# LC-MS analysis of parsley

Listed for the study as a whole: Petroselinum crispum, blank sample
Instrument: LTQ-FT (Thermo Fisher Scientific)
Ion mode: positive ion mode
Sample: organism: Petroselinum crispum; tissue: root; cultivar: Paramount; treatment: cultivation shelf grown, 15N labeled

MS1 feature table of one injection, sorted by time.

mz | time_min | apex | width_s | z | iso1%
612.8858 | 10.15 | 1.6e5 | 47 | - | -
560.3229 | 10.23 | 1.7e5 | 54 | - | -
296.8035 | 10.93 | 4.1e5 | 23 | - | -
380.7648 | 10.93 | 3.6e5 | 23 | - | -
212.8421 | 10.93 | 3.1e5 | 29 | - | -
364.7906 | 10.93 | 2.4e5 | 23 | - | -
448.7521 | 10.93 | 1.9e5 | 23 | - | -
280.8296 | 10.93 | 1.8e5 | 23 | - | -
606.6526 | 10.93 | 1.8e5 | 19 | - | -
554.6426 | 10.93 | 1.8e5 | 15 | - | -
464.7264 | 11.01 | 2.7e5 | 23 | - | -
548.6880 | 11.01 | 2.2e5 | 22 | - | -
532.7137 | 11.01 | 2.0e5 | 23 | - | -
616.6750 | 11.08 | 2.0e5 | 26 | - | -
632.6491 | 11.08 | 2.0e5 | 22 | - | -
700.6371 | 11.08 | 2.0e5 | 26 | - | -
662.7342 | 11.14 | 1.7e5 | 13 | - | -
526.7574 | 11.19 | 5.2e5 | 20 | - | -
694.6798 | 11.19 | 5.2e5 | 16 | - | -
442.7961 | 11.19 | 5.2e5 | 20 | - | -
610.7189 | 11.19 | 5.0e5 | 20 | 1 | 21
358.8344 | 11.19 | 4.2e5 | 20 | - | -
778.6430 | 11.19 | 4.2e5 | 16 | - | -
274.8732 | 11.19 | 3.9e5 | 20 | - | -
696.6785 | 11.19 | 3.3e5 | 16 | - | -
762.6679 | 11.19 | 3.3e5 | 17 | - | -
780.6412 | 11.19 | 3.1e5 | 16 | - | -
846.6296 | 11.19 | 3.0e5 | 13 | - | -
510.7829 | 11.19 | 2.7e5 | 22 | - | -
528.7551 | 11.19 | 2.3e5 | 28 | - | -
680.7064 | 11.19 | 2.2e5 | 14 | - | -
932.5873 | 11.19 | 1.8e5 | 13 | - | -
290.8471 | 11.25 | 1.6e6 | 28 | 1 | 3
374.8083 | 11.25 | 1.0e6 | 24 | - | -
542.7313 | 11.25 | 1.0e6 | 20 | 1 | 8
458.7698 | 11.25 | 1.0e6 | 24 | - | -
626.6921 | 11.25 | 8.5e5 | 20 | - | -
710.6541 | 11.25 | 6.6e5 | 20 | 1 | 21
628.6913 | 11.25 | 5.4e5 | 20 | - | -
460.7676 | 11.25 | 5.3e5 | 20 | - | -
794.6171 | 11.25 | 5.0e5 | 20 | - | -
862.6054 | 11.25 | 3.9e5 | 16 | - | -
376.8065 | 11.25 | 3.8e5 | 24 | - | -
878.5784 | 11.25 | 3.7e5 | 16 | - | -
796.6151 | 11.25 | 3.4e5 | 20 | - | -
864.6029 | 11.25 | 3.0e5 | 13 | - | -
880.5742 | 11.25 | 2.9e5 | 20 | - | -
426.8223 | 11.25 | 2.5e5 | 24 | - | -
848.6295 | 11.25 | 2.5e5 | 13 | - | -
946.5624 | 11.25 | 2.5e5 | 13 | - | -
948.5601 | 11.25 | 2.1e5 | 13 | - | -
342.8609 | 11.25 | 2.0e5 | 24 | - | -
962.5344 | 11.25 | 1.9e5 | 20 | - | -
444.7939 | 11.25 | 1.7e5 | 20 | - | -
206.8857 | 11.29 | 6.3e5 | 24 | - | -
380.7746 | 11.35 | 5.7e5 | 14 | - | -
464.7354 | 11.35 | 5.3e5 | 14 | - | -
716.6176 | 11.35 | 4.8e5 | 11 | - | -
800.5808 | 11.35 | 3.3e5 | 14 | - | -
718.6173 | 11.35 | 3.1e5 | 14 | - | -
886.5376 | 11.35 | 2.9e5 | 14 | - | -
229.1096 | 11.35 | 2.5e5 | 14 | - | -
634.6555 | 11.35 | 2.4e5 | 17 | - | -
784.6051 | 11.35 | 1.8e5 | 10 | - | -
382.7729 | 11.35 | 1.8e5 | 11 | - | -
342.8184 | 11.41 | 4.0e5 | 14 | - | -
191.1536 | 11.41 | 2.9e5 | 18 | - | -
802.5790 | 11.41 | 2.9e5 | 17 | - | -
505.1647 | 11.67 | 3.4e5 | 9 | - | -
561.1972 | 11.72 | 1.6e5 | 37 | - | -
983.4244 | 11.77 | 3.7e5 | 10 | - | -
835.3580 | 11.77 | 2.9e5 | 12 | - | -
983.7553 | 11.77 | 2.6e5 | 10 | - | -
884.7108 | 11.77 | 2.4e5 | 14 | 3 | 106
933.7328 | 11.77 | 2.2e5 | 12 | 3 | 178
562.9523 | 11.77 | 2.1e5 | 27 | - | -
517.7180 | 11.77 | 2.0e5 | 33 | - | -
750.2037 | 11.77 | 1.9e5 | 34 | - | -
843.0986 | 11.77 | 1.7e5 | 55 | - | -
149.0703 | 11.81 | 1.1e6 | 27 | - | -
445.1962 | 11.81 | 5.3e5 | 21 | - | -
815.8562 | 11.81 | 5.2e5 | 16 | - | -
888.8841 | 11.81 | 3.6e5 | 16 | - | -
592.2622 | 11.81 | 2.9e5 | 19 | - | -
741.3219 | 11.85 | 1.1e6 | 19 | 1 | 22
790.6777 | 11.85 | 5.9e5 | 14 | - | -
667.2886 | 11.85 | 5.7e5 | 9 | 2 | 50
741.8238 | 11.85 | 4.7e5 | 16 | 2 | 50
740.8232 | 11.85 | 4.6e5 | 16 | - | -
791.0107 | 11.85 | 3.6e5 | 16 | - | -
666.7930 | 11.85 | 3.1e5 | 16 | - | -
962.9181 | 11.85 | 2.7e5 | 14 | 2 | 182
888.3875 | 11.85 | 2.6e5 | 9 | 3 | 145
1235.1997 | 11.85 | 2.3e5 | 9 | - | -
790.0037 | 11.85 | 1.9e5 | 11 | - | -
1033.1116 | 11.85 | 1.8e5 | 12 | - | -
740.3294 | 11.85 | 1.8e5 | 14 | - | -
791.3440 | 11.85 | 1.7e5 | 11 | - | -
516.9735 | 11.85 | 1.7e5 | 30 | - | -
297.1331 | 11.88 | 5.7e6 | 23 | 1 | 11
593.2597 | 11.88 | 2.7e6 | 16 | 1 | 13
1037.4486 | 11.88 | 9.1e5 | 14 | 1 | 28
593.7614 | 11.88 | 9.1e5 | 16 | 2 | 39
1185.5176 | 11.88 | 7.5e5 | 14 | - | -
296.1362 | 11.88 | 6.1e5 | 23 | - | -
839.6975 | 11.88 | 5.4e5 | 14 | 3 | 181
1037.8013 | 11.88 | 5.4e5 | 9 | - | -
1136.1524 | 11.88 | 5.2e5 | 11 | - | -
1037.0914 | 11.88 | 5.0e5 | 14 | - | -
889.8872 | 11.88 | 4.8e5 | 16 | - | -
814.8552 | 11.88 | 4.8e5 | 14 | - | -
1086.4651 | 11.88 | 4.3e5 | 11 | 3 | 121
1136.4923 | 11.88 | 4.0e5 | 11 | - | -
1111.4840 | 11.88 | 2.8e5 | 16 | - | -
987.4334 | 11.88 | 2.6e5 | 11 | 3 | 261
1234.5256 | 11.88 | 2.5e5 | 14 | - | -
1136.8273 | 11.88 | 2.4e5 | 11 | - | -
962.2428 | 11.88 | 1.9e5 | 30 | - | -
592.7613 | 11.92 | 9.6e5 | 16 | - | -
815.3559 | 11.92 | 9.2e5 | 16 | 1 | 18
938.0693 | 11.92 | 3.2e5 | 14 | 3 | 223
642.2480 | 11.99 | 2.1e5 | 21 | 2 | 45
971.3970 | 11.99 | 1.9e5 | 18 | - | -
543.1720 | 12.03 | 2.2e5 | 10 | - | -
149.0573 | 12.12 | 2.5e5 | 12 | - | -
491.1728 | 12.18 | 4.4e5 | 11 | - | -
365.1645 | 12.29 | 1.2e6 | 18 | 1 | 13
183.0861 | 12.29 | 1.0e6 | 23 | 1 | 8
653.2299 | 12.43 | 2.6e6 | 18 | 1 | 31
525.2019 | 12.43 | 1.5e6 | 18 | 1 | 19
1157.3980 | 12.43 | 5.2e5 | 18 | 1 | 51
507.1915 | 12.43 | 3.3e5 | 13 | - | -
887.2604 | 12.43 | 2.5e5 | 20 | - | -
639.2100 | 12.43 | 2.5e5 | 18 | 1 | 20
685.2385 | 12.48 | 3.1e6 | 13 | 1 | 25
543.1314 | 12.48 | 2.1e6 | 20 | 1 | 21
1047.2992 | 12.48 | 1.4e6 | 13 | 1 | 40
667.2285 | 12.48 | 1.2e6 | 13 | 1 | 24
523.1999 | 12.48 | 9.9e5 | 20 | 1 | 22
1027.3668 | 12.48 | 8.2e5 | 13 | 1 | 36
522.2020 | 12.48 | 6.7e5 | 20 | - | -
649.2180 | 12.48 | 4.3e5 | 13 | 1 | 27
1026.3713 | 12.48 | 3.8e5 | 13 | - | -
505.1756 | 12.48 | 3.1e5 | 15 | - | -
343.1229 | 12.48 | 3.1e5 | 15 | - | -
487.1652 | 12.48 | 2.1e5 | 13 | - | -
325.1126 | 12.52 | 1.3e6 | 15 | 1 | 14
885.2451 | 12.52 | 2.4e5 | 13 | 1 | 37
441.0997 | 12.52 | 1.8e5 | 20 | - | -
1191.4277 | 12.60 | 1.6e5 | 16 | 1 | 50
621.2255 | 12.82 | 8.1e5 | 11 | 1 | 25
491.1869 | 12.82 | 3.3e5 | 11 | 1 | 18
432.2066 | 12.82 | 2.9e5 | 11 | - | -
963.3414 | 12.82 | 2.3e5 | 8 | - | -
279.1097 | 12.87 | 8.2e5 | 15 | 1 | 9
1027.3552 | 12.87 | 7.1e5 | 30 | - | -
325.1125 | 12.92 | 4.0e6 | 28 | 1 | 14
287.0887 | 12.92 | 9.9e5 | 16 | 1 | 14
685.2390 | 12.92 | 9.8e5 | 33 | 1 | 30
505.1744 | 12.92 | 5.9e5 | 30 | 1 | 23
847.2924 | 12.92 | 4.5e5 | 30 | 1 | 32
523.1877 | 12.92 | 2.7e5 | 22 | 1 | 24
1369.4729 | 12.92 | 2.6e5 | 30 | - | -
1198.4140 | 12.92 | 2.4e5 | 25 | 2 | 96
1189.4090 | 12.92 | 2.3e5 | 31 | 1 | 54
1117.3851 | 12.92 | 1.8e5 | 28 | 2 | 102
1009.3465 | 12.92 | 1.6e5 | 30 | 1 | 46
649.2174 | 12.98 | 1.3e6 | 22 | 1 | 26
487.1650 | 12.98 | 8.5e5 | 25 | 1 | 20
361.1467 | 12.98 | 8.4e5 | 61 | 1 | 14
667.2284 | 12.98 | 5.1e5 | 25 | 1 | 29
811.2711 | 12.98 | 2.3e5 | 17 | - | -
381.0788 | 13.03 | 1.5e6 | 61 | 1 | 12
343.1228 | 13.03 | 7.6e5 | 30 | 1 | 13
360.1495 | 13.08 | 7.8e5 | 61 | - | -
388.1808 | 13.08 | 5.4e5 | 25 | - | -
459.1834 | 13.08 | 4.7e5 | 16 | - | -
705.1865 | 13.19 | 2.0e5 | 18 | 1 | 25
543.1316 | 13.29 | 6.1e5 | 24 | 1 | 18
522.2013 | 13.29 | 3.2e5 | 24 | - | -
865.3134 | 13.29 | 1.8e5 | 27 | 1 | 28
523.1997 | 13.33 | 3.1e5 | 15 | 1 | 22
1065.3105 | 13.38 | 2.8e5 | 37 | 1 | 42
703.2628 | 13.43 | 6.9e5 | 61 | 1 | 26
702.2649 | 13.43 | 5.0e5 | 46 | - | -
1045.3811 | 13.43 | 3.5e5 | 43 | 1 | 40
1044.3813 | 13.43 | 2.2e5 | 40 | - | -
723.1939 | 13.48 | 8.2e5 | 46 | 1 | 29
783.2145 | 13.53 | 2.1e5 | 33 | 1 | 26
263.0161 | 13.66 | 2.8e5 | 22 | 1 | 9
581.1502 | 13.75 | 2.3e5 | 11 | - | -
257.0783 | 13.80 | 3.2e5 | 16 | - | -
543.1320 | 13.85 | 3.5e5 | 17 | 1 | 21
523.2002 | 13.85 | 2.2e5 | 9 | - | -
865.3189 | 13.85 | 2.2e5 | 9 | - | -
193.0705 | 13.85 | 1.9e5 | 9 | - | -
864.3163 | 13.85 | 1.9e5 | 9 | - | -
607.2062 | 13.90 | 5.0e5 | 11 | - | -
621.1870 | 13.90 | 4.1e5 | 17 | - | -
503.2096 | 13.97 | 2.0e6 | 11 | - | -
